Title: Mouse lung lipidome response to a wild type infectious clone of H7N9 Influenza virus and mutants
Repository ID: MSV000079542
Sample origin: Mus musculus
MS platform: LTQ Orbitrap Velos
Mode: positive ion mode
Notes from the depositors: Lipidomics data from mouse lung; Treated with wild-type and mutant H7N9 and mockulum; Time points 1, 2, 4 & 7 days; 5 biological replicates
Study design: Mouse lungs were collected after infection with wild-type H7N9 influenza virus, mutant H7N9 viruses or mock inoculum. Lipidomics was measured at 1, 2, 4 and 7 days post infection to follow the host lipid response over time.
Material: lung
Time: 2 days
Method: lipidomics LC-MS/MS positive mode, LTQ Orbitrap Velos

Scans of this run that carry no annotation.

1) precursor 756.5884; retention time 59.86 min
337.3073  6.4, 364.3123  23.8, 365.3401  18.3, 367.3529  21.2, 388.2596  2.1, 390.3029  77.9, 390.9959  5.2, 392.3104  56.9, 393.3552  12.5, 418.3409  5.8, 420.3456  34.3, 573.5605  13.1, 615.6367  15.3, 696.6670  3.6, 697.5490  100.0, 698.4552  2.3, 712.5958  2.3, 738.6189  28.1

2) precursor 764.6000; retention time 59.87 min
124.9992  6.5, 184.0723  100.0, 185.0760  23.4, 186.0766  10.0

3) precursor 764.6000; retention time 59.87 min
184.0494  100.0, 185.0090  27.0, 186.0296  11.0, 623.6047  3.7, 639.7482  3.2, 640.6811  2.8, 721.6327  2.6

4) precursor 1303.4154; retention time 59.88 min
489.4855  4.8, 564.6227  4.0, 638.1912  5.8, 653.1953  6.1, 729.4354  4.2, 758.9489  5.1, 772.5658  4.7, 810.8358  4.8, 811.7183  3.3, 842.7246  2.8, 940.6617  8.2, 953.6503  6.6, 978.8892  6.6, 996.9098  100.0, 997.8826  41.3, 1010.9700  4.5, 1012.7416  5.6, 1013.9535  7.2, 1021.5189  3.0, 1049.8135  2.7, 1076.6526  9.4, 1089.8835  3.7, 1128.3492  4.7, 1161.9082  6.0, 1174.7802  2.2, 1175.4011  2.0, 1187.3411  2.3, 1204.6619  3.7, 1233.4246  6.5, 1244.1573  6.8, 1245.2018  6.7, 1254.5065  5.6, 1261.0540  4.5, 1286.1472  17.8, 1286.9009  10.3, 1287.9122  9.3

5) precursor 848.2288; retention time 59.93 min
206.9738  9.6, 237.0211  100.0, 237.8491  2.7, 266.9727  2.9, 311.0470  13.4, 340.9666  4.8, 355.0356  13.0, 371.0594  13.0, 385.0876  7.1, 429.0868  9.6, 445.0706  13.2, 459.0975  5.8, 503.1055  2.3, 533.1390  4.9, 706.6389  2.2, 707.6165  8.6, 788.6510  8.5, 789.5818  5.8, 804.5863  2.5

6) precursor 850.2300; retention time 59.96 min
184.0721  4.5, 223.0622  3.1, 237.0779  100.0, 238.0784  22.1, 239.0745  23.6, 311.0963  4.1, 313.0940  2.1, 355.0672  3.3

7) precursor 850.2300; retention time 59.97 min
184.0313  4.0, 207.0520  10.3, 209.0558  3.0, 237.0354  100.0, 238.0065  32.2, 239.0048  26.1, 267.0117  3.2, 268.9353  2.5, 311.0394  11.8, 312.1322  5.8, 313.1205  5.5, 340.9931  4.2, 343.0184  2.8, 355.0865  7.5, 356.0460  4.0, 357.0226  9.5, 371.1127  8.2, 372.2108  7.4, 373.1520  4.6, 385.0992  3.6, 429.1866  6.0, 430.1458  5.0, 431.1757  6.4, 445.2290  7.6, 446.1744  5.0, 447.0962  7.8, 459.2801  2.7, 460.0968  3.7, 461.1813  3.9, 535.2250  4.5, 546.5488  3.5, 708.7698  5.6, 709.7203  13.3, 790.6389  8.2, 791.6381  6.8, 818.2318  3.7

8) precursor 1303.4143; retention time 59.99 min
557.3185  5.5, 605.2136  7.8, 654.2948  16.8, 680.4845  11.0, 683.3928  4.1, 709.3723  9.8, 756.7563  18.2, 757.9661  8.1, 771.6973  5.9, 782.5970  8.3, 793.4626  6.6, 795.8208  8.5, 810.5920  9.0, 834.6558  8.4, 854.9496  12.1, 867.5518  9.3, 909.8573  16.0, 921.0927  7.8, 929.0804  4.6, 930.3058  4.7, 994.7670  10.7, 995.8289  28.3, 996.8695  100.0, 1011.6874  4.8, 1057.9470  5.2, 1092.2457  5.6, 1104.8231  10.7, 1131.1722  7.7, 1171.9095  13.8, 1187.0134  9.3, 1222.1158  12.6, 1240.1986  3.7, 1243.2559  8.5, 1282.8658  8.4, 1285.1300  28.1, 1285.7821  10.0

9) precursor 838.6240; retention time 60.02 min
183.9971  41.7, 651.6066  2.8, 652.6387  4.6, 653.6077  100.0, 654.5793  10.6, 655.6072  4.3, 756.6061  5.8, 761.5099  2.3, 777.5819  6.8, 778.6168  83.0, 779.6088  35.4, 780.6488  4.6, 791.6151  6.0, 820.6857  2.4

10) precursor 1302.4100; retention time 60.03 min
311.0515  20.2, 441.1933  13.1, 495.3510  7.2, 527.4346  16.8, 534.3491  10.9, 545.2192  12.5, 624.4969  17.5, 654.1884  8.6, 668.3148  14.7, 687.3546  11.8, 720.4247  14.9, 728.8835  13.1, 752.7476  30.5, 810.6859  36.3, 823.6133  3.8, 849.5105  25.6, 885.9801  18.7, 890.4027  9.2, 892.5465  15.1, 919.4880  7.6, 929.8480  9.7, 935.8319  12.1, 994.8602  100.0, 1018.5869  27.3, 1124.3551  6.2, 1142.6927  12.5, 1194.9224  8.5, 1215.4716  28.3, 1242.9471  10.7, 1243.8970  9.8, 1244.7917  13.7, 1253.4711  10.1, 1266.9529  32.7, 1269.0443  14.2, 1284.1965  37.4

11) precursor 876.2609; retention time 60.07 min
183.9953  12.7, 237.2289  4.9, 546.4363  9.8, 591.3758  4.3, 592.3966  3.7, 690.6562  14.1, 691.6694  8.9, 692.7144  12.5, 693.5726  6.8, 733.6774  10.1, 734.6731  100.0, 735.6660  73.8, 756.5228  15.4, 757.5887  8.6, 775.6461  3.8, 788.6396  8.5, 789.5229  15.4, 790.6428  9.2, 791.5813  8.7, 794.7485  5.1, 799.3784  14.2, 812.7627  4.2, 813.7113  5.0, 815.7340  20.7, 816.6088  43.9, 817.6852  39.1, 818.6150  10.4, 830.9094  6.0, 831.6309  4.2, 832.5962  3.7, 840.0176  5.1, 840.8599  5.7, 843.9645  3.7, 857.8738  22.7, 858.7668  22.4, 859.6306  5.0

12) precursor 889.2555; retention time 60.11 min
124.9984  4.2, 146.9810  13.1, 184.0721  100.0, 185.0754  3.9, 192.9632  2.3, 207.9974  9.3, 220.7657  3.0, 244.8296  2.8, 267.2590  2.6, 283.0184  4.4, 343.8809  2.8, 401.6671  2.6, 459.3496  2.6, 621.4827  3.0, 631.2243  3.2, 675.6450  3.8, 686.0864  2.8, 704.5408  3.6, 705.5677  10.2, 706.5721  4.6, 733.1534  2.8, 801.5297  9.0, 802.5350  6.4
